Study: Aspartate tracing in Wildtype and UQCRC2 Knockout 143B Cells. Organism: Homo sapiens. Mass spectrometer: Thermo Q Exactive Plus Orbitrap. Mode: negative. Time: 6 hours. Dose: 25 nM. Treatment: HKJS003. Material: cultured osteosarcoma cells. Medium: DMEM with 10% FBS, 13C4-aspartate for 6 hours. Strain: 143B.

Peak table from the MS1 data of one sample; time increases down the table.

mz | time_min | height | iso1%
237.134 | 12.59 | 2.7e4 | -
363.021 | 12.59 | 2.3e4 | -
215.128 | 12.62 | 4.2e4 | -
132.983 | 12.62 | 2.5e4 | -
157.129 | 12.64 | 5.8e4 | -
175.024 | 12.64 | 3.2e4 | -
142.094 | 12.64 | 2.3e4 | -
116.933 | 12.67 | 3.7e4 | -
118.008 | 12.69 | 2.5e4 | -
445.941 | 12.70 | 5.1e4 | -
462.003 | 12.70 | 3.2e4 | -
87.044 | 12.72 | 1.9e5 | -
324.075 | 12.72 | 1.6e5 | 15
306.065 | 12.72 | 1.3e5 | -
447.941 | 12.72 | 7.4e4 | 10
125.899 | 12.72 | 5.1e4 | -
444.942 | 12.72 | 4.9e4 | -
364.026 | 12.72 | 3.9e4 | -
243.061 | 12.72 | 3.0e4 | -
144.055 | 12.72 | 2.6e4 | -
446.942 | 12.72 | 3.5e4 | -
196.060 | 12.74 | 5.5e4 | -
440.008 | 12.74 | 5.5e4 | 25
141.054 | 12.74 | 4.3e4 | -
461.990 | 12.74 | 3.4e4 | 29
133.064 | 12.74 | 3.3e4 | -
244.064 | 12.74 | 2.8e4 | -
184.097 | 12.74 | 2.8e4 | -
91.930 | 12.74 | 2.5e4 | -
358.018 | 12.74 | 4.4e4 | -
233.030 | 12.74 | 4.2e4 | -
663.115 | 12.74 | 3.2e4 | 30
364.013 | 12.74 | 2.4e4 | -
420.989 | 12.76 | 1.3e5 | -
216.050 | 12.76 | 1.1e5 | -
284.041 | 12.76 | 9.7e4 | -
323.072 | 12.76 | 6.8e4 | -
305.061 | 12.76 | 5.0e4 | -
441.943 | 12.76 | 4.9e4 | 11
424.000 | 12.76 | 4.0e4 | -
144.065 | 12.76 | 3.5e4 | -
152.070 | 12.76 | 3.4e4 | -
417.993 | 12.76 | 3.4e4 | -
111.080 | 12.76 | 3.3e4 | -
220.899 | 12.76 | 2.9e4 | -
402.984 | 12.76 | 2.8e4 | -
78.965 | 12.76 | 2.8e4 | -
191.107 | 12.76 | 2.7e4 | -
90.922 | 12.76 | 2.5e4 | -
172.969 | 12.76 | 2.4e4 | -
440.021 | 12.77 | 5.3e4 | 28
342.031 | 12.77 | 4.7e4 | -
81.044 | 12.79 | 3.9e4 | -
255.245 | 12.79 | 3.7e4 | -
441.984 | 12.79 | 2.7e4 | -
143.034 | 12.79 | 2.3e4 | -
421.991 | 12.79 | 3.1e4 | -
83.024 | 12.81 | 1.6e5 | -
294.831 | 12.81 | 8.2e4 | 32
108.019 | 12.81 | 4.0e4 | -
82.040 | 12.81 | 3.9e4 | -
217.853 | 12.81 | 3.7e4 | -
76.990 | 12.81 | 2.8e4 | -
113.034 | 12.81 | 2.5e4 | -
188.100 | 12.81 | 2.3e4 | -
132.055 | 12.84 | 2.2e5 | -
141.091 | 12.84 | 2.1e5 | -
145.050 | 12.84 | 1.4e5 | -
165.018 | 12.84 | 1.3e5 | -
148.050 | 12.84 | 1.0e5 | -
91.029 | 12.84 | 9.2e4 | -
122.035 | 12.84 | 8.9e4 | -
118.040 | 12.84 | 8.5e4 | -
92.024 | 12.84 | 8.0e4 | -
121.051 | 12.84 | 7.9e4 | -
134.035 | 12.84 | 7.2e4 | -
130.040 | 12.84 | 6.9e4 | -
133.051 | 12.84 | 6.8e4 | -
105.044 | 12.84 | 6.5e4 | -
136.050 | 12.84 | 5.8e4 | -
172.060 | 12.84 | 5.6e4 | -
162.066 | 12.84 | 5.1e4 | -
150.066 | 12.84 | 4.8e4 | -
175.061 | 12.84 | 4.6e4 | -
125.899 | 12.84 | 4.6e4 | -
147.066 | 12.84 | 4.1e4 | -
187.061 | 12.84 | 3.9e4 | -
99.019 | 12.84 | 3.7e4 | -
125.034 | 12.84 | 3.5e4 | -
97.039 | 12.84 | 3.2e4 | -
133.086 | 12.84 | 2.9e4 | -
88.003 | 12.86 | 4.0e4 | -
99.080 | 12.86 | 2.7e4 | -
195.138 | 12.86 | 2.6e4 | -
153.091 | 12.89 | 1.5e5 | -
216.915 | 12.89 | 3.5e4 | -
164.115 | 12.89 | 2.9e4 | -
108.020 | 12.91 | 3.1e4 | -
122.043 | 12.91 | 2.3e4 | -
209.008 | 12.93 | 1.5e5 | -
107.933 | 12.96 | 3.5e4 | -
116.933 | 12.96 | 3.3e4 | -
149.059 | 12.96 | 2.4e4 | -
195.138 | 12.98 | 3.0e4 | -
137.096 | 12.98 | 2.9e4 | -
126.018 | 12.98 | 2.6e4 | -
186.084 | 12.98 | 2.5e4 | -
165.054 | 13.01 | 3.0e4 | -
161.912 | 13.01 | 2.7e4 | -
125.034 | 13.03 | 3.1e4 | -
164.894 | 13.03 | 2.9e4 | -
110.035 | 13.03 | 2.3e4 | -
130.058 | 13.03 | 2.3e4 | -
150.055 | 13.06 | 2.5e4 | -
99.924 | 13.08 | 1.7e5 | -
94.992 | 13.08 | 1.3e5 | -
140.034 | 13.08 | 3.0e4 | -
202.072 | 13.08 | 3.0e4 | -
112.998 | 13.08 | 2.7e4 | -
201.149 | 13.08 | 2.4e4 | -
178.058 | 13.10 | 8.0e4 | -
157.115 | 13.10 | 5.4e4 | -
100.039 | 13.10 | 3.7e4 | -
144.065 | 13.10 | 3.0e4 | -
174.120 | 13.10 | 2.4e4 | -
120.044 | 13.10 | 2.4e4 | -
176.082 | 13.13 | 2.9e4 | -
164.894 | 13.13 | 2.7e4 | -
126.091 | 13.13 | 2.5e4 | -
271.081 | 13.13 | 2.4e4 | -
130.040 | 13.15 | 6.2e4 | -
133.990 | 13.15 | 2.9e4 | -
108.044 | 13.18 | 3.9e4 | -
168.910 | 13.18 | 3.4e4 | -
253.076 | 13.18 | 3.1e4 | -
195.102 | 13.18 | 2.7e4 | -
214.188 | 13.18 | 2.7e4 | -
237.133 | 13.18 | 2.6e4 | -
107.933 | 13.18 | 2.5e4 | -
119.034 | 13.18 | 2.3e4 | -
384.192 | 13.18 | 2.3e4 | -
195.085 | 13.20 | 8.5e4 | -
174.106 | 13.20 | 7.4e4 | -
293.063 | 13.20 | 6.0e4 | -
126.055 | 13.20 | 3.8e4 | -
156.077 | 13.20 | 3.6e4 | -
108.020 | 13.20 | 3.6e4 | -
116.933 | 13.20 | 3.3e4 | -
154.069 | 13.20 | 3.3e4 | -
137.023 | 13.20 | 2.9e4 | -
235.078 | 13.22 | 2.9e4 | -
170.899 | 13.22 | 2.7e4 | -
201.076 | 13.22 | 2.5e4 | -
220.899 | 13.22 | 2.4e4 | -
142.094 | 13.22 | 2.3e4 | -
157.128 | 13.25 | 6.4e4 | -
109.028 | 13.25 | 3.6e4 | -
213.083 | 13.25 | 3.5e4 | -
137.890 | 13.25 | 3.2e4 | -
193.046 | 13.25 | 3.0e4 | -
107.043 | 13.25 | 3.0e4 | -
211.169 | 13.25 | 2.7e4 | -
143.034 | 13.27 | 3.2e4 | -
175.061 | 13.27 | 2.9e4 | -
108.020 | 13.30 | 4.0e4 | -
255.246 | 13.30 | 3.9e4 | -
184.097 | 13.30 | 2.9e4 | -
179.055 | 13.30 | 2.8e4 | -
78.965 | 13.30 | 2.6e4 | -
150.055 | 13.32 | 3.2e4 | -
72.008 | 13.32 | 2.5e4 | -
172.969 | 13.35 | 3.2e4 | -
108.020 | 13.35 | 2.7e4 | -
137.096 | 13.35 | 2.7e4 | -
172.097 | 13.35 | 2.6e4 | -
118.925 | 13.37 | 1.4e5 | -
195.138 | 13.37 | 2.5e4 | -
165.054 | 13.37 | 2.4e4 | -
87.044 | 13.39 | 1.7e5 | -
133.051 | 13.39 | 3.6e4 | -
154.061 | 13.39 | 3.4e4 | -
157.115 | 13.42 | 6.2e4 | -
214.070 | 13.42 | 3.9e4 | -
156.138 | 13.42 | 2.5e4 | -
164.107 | 13.42 | 2.3e4 | -
108.020 | 13.44 | 3.3e4 | -
140.034 | 13.44 | 2.4e4 | -
152.070 | 13.47 | 3.4e4 | -
216.915 | 13.47 | 3.2e4 | -
238.897 | 13.47 | 2.9e4 | -
120.044 | 13.49 | 2.7e4 | -
223.028 | 13.52 | 9.9e4 | -
271.228 | 13.52 | 7.2e4 | -
299.259 | 13.52 | 5.7e4 | -
239.059 | 13.52 | 5.3e4 | -
130.040 | 13.52 | 5.1e4 | -
255.246 | 13.52 | 4.2e4 | -
313.238 | 13.52 | 2.4e4 | -
255.244 | 13.54 | 2.7e4 | -
141.091 | 13.59 | 2.0e5 | -
